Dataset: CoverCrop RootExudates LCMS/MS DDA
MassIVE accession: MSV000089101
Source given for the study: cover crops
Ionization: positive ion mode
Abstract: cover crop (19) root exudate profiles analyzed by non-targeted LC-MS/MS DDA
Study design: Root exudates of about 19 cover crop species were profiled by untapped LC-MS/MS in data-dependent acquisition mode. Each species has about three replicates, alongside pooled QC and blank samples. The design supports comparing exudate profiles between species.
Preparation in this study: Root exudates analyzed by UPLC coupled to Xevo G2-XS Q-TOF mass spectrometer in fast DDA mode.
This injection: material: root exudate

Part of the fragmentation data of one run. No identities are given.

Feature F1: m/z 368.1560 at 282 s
strong (>30%): 286.1079
medium (5-30%): 268.0978 287.1108
weak (<5%): 222.0910

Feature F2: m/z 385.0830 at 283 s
strong (>30%): 179.0317
medium (5-30%): 101.0661 114.0909 114.1008 119.0841 132.9794 135.0443 136.0740 142.0926 147.1168 149.0215 229.0607 229.0719 238.1924 249.0107 266.1843 303.1385 326.2834

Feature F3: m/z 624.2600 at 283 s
strong (>30%): 364.2468 382.2612 383.2613 444.2155
medium (5-30%): 285.0405 290.2019 300.1800 305.0793 308.2191 353.1517 364.2632 365.2558 444.2589 484.2133 505.9073 508.1456 594.7527 607.2796

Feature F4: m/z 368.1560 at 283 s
strong (>30%): 286.1075
medium (5-30%): 268.0959 287.1123
weak (<5%): 222.0880

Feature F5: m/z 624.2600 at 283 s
strong (>30%): 364.2498 382.2595
medium (5-30%): 221.0905 265.1096 287.0612 290.2124 324.7448 342.0656 343.1119 343.1323 382.1389 383.2602 393.0865 444.2101 444.2237 576.9490 606.2867 615.7659

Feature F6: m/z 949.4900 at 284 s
strong (>30%): 949.4822
weak (<5%): 332.1707 656.4921 835.6570 931.4262

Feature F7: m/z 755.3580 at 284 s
strong (>30%): 755.3689
weak (<5%): 215.1187 282.1548 312.1376 343.2286 381.0968 439.1021 475.1445 508.0924 519.6267 546.6494 568.1946 579.3091 609.2397 614.7164 625.6498 698.2073 724.7962

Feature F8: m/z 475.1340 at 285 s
strong (>30%): 100.1184 103.0610 187.0919 235.0638 358.1433 363.0869 375.1986 399.1079 417.1179
medium (5-30%): 129.0538 133.0875 189.1293 207.1132 215.0544 267.1145 296.1752 364.0945 454.2045

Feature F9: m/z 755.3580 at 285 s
strong (>30%): 133.1070 289.0541 292.1284 318.1080 413.1971 462.1794 474.1059 475.0461 488.2736 534.2524 555.7015 579.7896 608.2862 622.3030 681.3694 707.2043 729.3304 738.3122

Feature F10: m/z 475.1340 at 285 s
strong (>30%): 363.0905 417.1164 457.1457
medium (5-30%): 81.0363 91.0802 133.0924 149.0218 157.0851 237.1405 240.1401 247.1457 272.0584 283.1502 344.2585 397.1328 399.1130 400.1133 415.2565

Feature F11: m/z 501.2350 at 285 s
strong (>30%): 74.0600 133.0999 143.0767 149.0258 181.1299 201.0959 201.1219 207.0674 210.1210 246.0958 249.0495 263.0915 266.1197 382.1817 439.1563 443.1984 449.2375 484.2228

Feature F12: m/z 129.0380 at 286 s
strong (>30%): 126.0490 127.0542
medium (5-30%): 77.0372 81.9390 95.9462 102.0481 103.0495 103.0573 112.0913 115.0536 115.0585 120.9686

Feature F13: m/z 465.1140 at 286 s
strong (>30%): 112.1143 207.0704 259.0836 407.0959 447.2332
medium (5-30%): 111.0456 149.0240 160.0989 200.0973 207.0616 215.0451 219.1547 230.1580 322.1832 361.0913 384.8102 389.0862 408.1064

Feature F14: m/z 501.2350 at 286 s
strong (>30%): 84.0889 103.0410 114.0995 133.0871 149.0252 154.0598 174.1515 180.0857 189.0585 204.1514 211.1201 263.0306 305.1084 316.1240 351.8931 396.2345 432.1950 448.2588

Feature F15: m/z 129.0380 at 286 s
strong (>30%): 102.0462 127.0505 127.0599
medium (5-30%): 66.9975 77.0434 93.0544 102.0524 103.0396 103.0538 114.0857 122.9673 126.0492

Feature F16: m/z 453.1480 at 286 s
strong (>30%): 305.1600
medium (5-30%): 217.1030 217.1145 270.2064 306.1601
weak (<5%): 71.0535 102.0562 112.1126 189.1503 207.0641 248.7209 255.0553 271.2126 296.0954 418.1627 435.2066 435.2275 436.2740

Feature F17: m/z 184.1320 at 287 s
strong (>30%): 128.0625 129.0691
medium (5-30%): 84.9589 91.0569 97.9688 103.0585 115.0557 127.0530 127.0583 128.0699 143.0645 149.0010 157.1078 168.0792 168.0975 169.0876 169.0979 170.1049

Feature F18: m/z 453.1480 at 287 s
strong (>30%): 305.1571
medium (5-30%): 270.2062
weak (<5%): 306.1576 306.1695

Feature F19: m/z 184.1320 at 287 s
strong (>30%): 128.0629 129.0720
medium (5-30%): 84.9632 93.0714 98.9642 103.0529 110.1104 115.0479 115.0574 115.0633 126.9708 127.0505 127.0575 127.0653 130.0667 141.0809 142.0815 148.0095

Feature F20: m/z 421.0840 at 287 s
strong (>30%): 149.0231 207.0651 215.0556 247.0586 265.1069
medium (5-30%): 157.0495 169.0463 179.0323 208.0720 248.0635 273.0947 287.0904 305.0996 363.0691 375.1075
weak (<5%): 169.0556 274.1010 363.0818

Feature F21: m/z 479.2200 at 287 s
strong (>30%): 149.0247 207.0665 265.1080
medium (5-30%): 89.0610 99.0482 113.0638 125.0633 133.0895 149.0168 150.0258 150.9999 180.1054 203.0866 231.1469 326.1657 340.2191 363.2048 461.2707

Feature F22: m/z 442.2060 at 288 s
strong (>30%): 360.1584 425.2201
medium (5-30%): 150.1099 207.1017 218.1263 227.1292 229.0919 255.1068 265.1009 273.1271 277.1100 333.1478 343.1251 357.2254 366.0718 372.6724 379.1192 385.1800

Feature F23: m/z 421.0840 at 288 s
strong (>30%): 149.0237 207.0662 247.0585 265.1068
medium (5-30%): 157.0493 169.0464 169.0566 179.0313 215.0537 248.0628 266.1053 273.0918 273.1048 287.0891 287.0996 305.1024 363.0703 375.1068

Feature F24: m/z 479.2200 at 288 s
strong (>30%): 167.0330 207.0644 265.1033 265.1134
medium (5-30%): 89.0602 91.0522 96.0830 99.0456 121.1111 133.0818 149.0230 180.1034 198.1084 225.0777 312.2208 380.1792 392.4752 435.1732

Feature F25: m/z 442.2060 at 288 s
strong (>30%): 121.0232 269.0396 273.1320 333.1421 343.1267 360.1483 360.1636 361.0461 383.2006 424.2306
medium (5-30%): 137.0684 172.1202 244.0588 252.1902 361.1656 385.1799 425.2087 433.7103

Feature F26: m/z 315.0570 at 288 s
strong (>30%): 300.0632
medium (5-30%): 91.0539 111.0513 216.1425 220.1211 253.1126 257.0547 272.0667 298.1802 301.0639
weak (<5%): 69.0692 117.0787 120.0161 129.0724 175.0497 239.0886 242.2076 272.0800

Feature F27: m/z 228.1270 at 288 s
strong (>30%): 100.0751 182.1546
medium (5-30%): 83.0874 101.0773 110.0616 111.0421 111.0479 112.0419 119.0681 128.0634 128.0739 141.0689 146.0833 155.0856 182.1676
weak (<5%): 82.0634 86.0607 157.0680

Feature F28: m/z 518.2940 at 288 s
strong (>30%): 87.0436 133.0869
medium (5-30%): 87.0492 89.0628 103.0363 116.1141 131.0782 133.0712 149.0212 173.0741 205.0890 207.0654 229.0461 287.0879 310.0563 333.2682 333.7788 475.2568

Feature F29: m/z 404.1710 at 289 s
strong (>30%): 149.0250 193.0475 207.0680 316.0697 404.1709
medium (5-30%): 123.0359 159.1165 177.1145 193.0585 196.1228 217.1459 235.1518 262.1598 265.1117 288.2307 358.1927 376.1361 386.1095

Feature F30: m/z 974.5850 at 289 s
strong (>30%): 957.5513 958.5521 974.5720 974.5984
medium (5-30%): 243.1214 287.1534 331.1791
weak (<5%): 133.0775 133.0954 212.1962 375.2061 376.2139 377.2065 495.0346 613.8526 642.6559 653.1366 842.1824
